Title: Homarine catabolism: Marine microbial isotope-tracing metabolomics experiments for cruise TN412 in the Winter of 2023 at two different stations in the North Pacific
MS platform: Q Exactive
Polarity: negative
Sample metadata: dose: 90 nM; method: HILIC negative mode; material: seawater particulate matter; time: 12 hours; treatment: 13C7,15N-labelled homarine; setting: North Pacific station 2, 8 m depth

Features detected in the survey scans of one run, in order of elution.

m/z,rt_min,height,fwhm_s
338.896,19.53,3.8e4,7
140.965,19.56,1.6e5,128
148.062,19.56,5.5e4,21
108.044,19.56,5.2e4,74
203.057,19.56,4.9e4,22
243.100,19.56,4.8e4,79
182.047,19.56,4.4e4,15
167.057,19.56,3.7e4,22
110.071,19.56,3.7e4,12
172.976,19.61,1.5e5,230
208.950,19.61,6.1e4,32
89.023,19.62,6.5e4,7
182.056,19.62,5.6e4,23
99.055,19.62,4.8e4,27
255.100,19.62,4.6e4,17
123.067,19.62,4.3e4,8
178.073,19.62,4.0e4,11
222.915,19.62,3.9e4,12
272.924,19.64,9.1e4,54
155.045,19.64,4.0e4,24
226.073,19.65,4.4e4,46
102.055,19.67,5.9e4,56
116.034,19.67,5.5e4,46
96.032,19.67,4.4e4,21
176.057,19.68,6.8e4,17
72.008,19.68,6.5e4,70
203.057,19.70,6.5e4,5
229.084,19.70,5.6e4,13
165.041,19.70,5.5e4,83
232.084,19.70,5.1e4,60
61.005,19.70,4.8e4,22
215.094,19.70,4.2e4,18
119.024,19.72,2.3e5,41
173.083,19.72,1.4e5,11
117.020,19.72,1.2e5,12
115.050,19.72,5.5e4,13
190.062,19.72,5.0e4,22
241.084,19.72,4.6e4,20
170.047,19.72,4.6e4,7
112.051,19.72,4.4e4,60
